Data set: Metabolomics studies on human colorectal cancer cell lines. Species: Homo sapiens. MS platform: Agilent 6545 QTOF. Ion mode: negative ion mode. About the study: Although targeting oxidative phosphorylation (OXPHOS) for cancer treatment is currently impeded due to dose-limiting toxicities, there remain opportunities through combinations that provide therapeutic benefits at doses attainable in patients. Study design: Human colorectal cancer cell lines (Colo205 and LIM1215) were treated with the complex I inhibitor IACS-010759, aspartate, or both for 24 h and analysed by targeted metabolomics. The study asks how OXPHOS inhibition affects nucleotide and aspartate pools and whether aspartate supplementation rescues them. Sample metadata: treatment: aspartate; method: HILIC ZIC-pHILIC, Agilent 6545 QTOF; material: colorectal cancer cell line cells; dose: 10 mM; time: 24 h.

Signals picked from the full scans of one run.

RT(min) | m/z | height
13.05 | 203.100 | 4.0e4
13.05 | 157.050 | 3.9e4
13.06 | 203.082 | 8.0e4
13.14 | 157.025 | 1.4e4
13.27 | 151.026 | 7.4e4
13.28 | 151.041 | 3.9e4
13.54 | 179.035 | 1.9e4
14.08 | 116.071 | 2.0e5
14.08 | 116.085 | 1.1e5
14.13 | 122.085 | 2.5e4
14.35 | 205.083 | 2.2e4
14.41 | 114.056 | 2.1e5
14.45 | 114.069 | 1.0e5
14.63 | 111.020 | 4.1e4
14.63 | 287.070 | 3.9e4
14.64 | 111.032 | 2.0e4
14.65 | 239.003 | 1.8e4
14.66 | 135.030 | 2.7e5
14.66 | 135.044 | 1.4e5
14.66 | 287.051 | 8.1e4
14.67 | 129.019 | 4.4e4
14.72 | 85.030 | 2.2e4
14.75 | 129.033 | 2.2e4
14.78 | 202.048 | 1.4e4
14.83 | 180.066 | 3.5e5
14.83 | 383.143 | 1.7e4
14.84 | 354.032 | 3.6e4
14.85 | 180.082 | 1.8e5
14.86 | 167.021 | 1.3e5
14.87 | 383.121 | 3.5e4
14.90 | 167.036 | 6.9e4
14.90 | 354.053 | 1.7e4
14.91 | 245.062 | 9.8e4
14.93 | 245.043 | 1.9e5
14.94 | 101.024 | 1.3e4
14.99 | 115.016 | 2.8e4
14.99 | 71.014 | 1.9e4
15.01 | 115.004 | 5.9e4
15.18 | 136.937 | 1.6e4
15.19 | 173.958 | 1.3e4
15.22 | 154.947 | 5.0e4
15.23 | 172.973 | 5.7e4
15.27 | 313.930 | 1.5e4
15.29 | 172.958 | 1.1e5
15.32 | 154.962 | 2.6e4
15.38 | 165.040 | 2.7e4
15.55 | 215.050 | 6.1e4
15.55 | 210.949 | 1.7e4
15.55 | 179.055 | 1.7e4
15.56 | 215.032 | 1.2e5
15.56 | 208.950 | 4.3e4
15.57 | 170.833 | 1.7e4
15.58 | 190.014 | 1.7e4
15.59 | 208.934 | 9.1e4
15.59 | 217.029 | 4.3e4
15.59 | 172.830 | 1.5e4
15.59 | 348.890 | 1.3e4
15.65 | 346.892 | 1.9e4
15.66 | 382.548 | 2.2e4
15.67 | 766.106 | 4.0e4
15.67 | 308.097 | 3.6e4
15.67 | 308.117 | 1.8e4
15.70 | 249.027 | 4.4e5
15.74 | 252.033 | 1.7e4
15.75 | 955.970 | 1.5e5
15.75 | 252.014 | 3.2e4
15.75 | 197.807 | 1.4e4
15.76 | 159.029 | 4.6e4
15.76 | 159.045 | 2.2e4
15.76 | 134.865 | 2.2e4
15.76 | 132.867 | 2.1e4
15.76 | 502.008 | 1.9e4
15.76 | 520.019 | 1.6e4
15.78 | 435.082 | 4.1e4
15.78 | 115.040 | 2.2e4
15.78 | 404.014 | 1.3e4
15.79 | 424.033 | 4.1e4
15.79 | 352.075 | 2.9e4
15.79 | 352.097 | 1.4e4
15.80 | 693.117 | 2.4e4
15.80 | 80.928 | 1.6e4
15.81 | 346.056 | 4.2e5
15.81 | 78.930 | 1.4e4
15.82 | 435.104 | 2.2e4
15.83 | 78.919 | 2.7e4
15.85 | 80.917 | 3.3e4
15.91 | 291.084 | 1.3e4
15.92 | 369.042 | 1.8e4
15.92 | 383.175 | 1.4e4
15.93 | 346.871 | 3.8e4
15.94 | 291.064 | 2.8e4
15.96 | 348.890 | 1.5e4
15.97 | 348.868 | 3.0e4
15.98 | 225.065 | 5.1e4
15.98 | 225.084 | 2.4e4
16.00 | 223.068 | 1.3e5
16.00 | 223.086 | 6.6e4
16.00 | 217.048 | 2.8e4
16.00 | 217.066 | 1.4e4
16.01 | 210.949 | 1.9e4
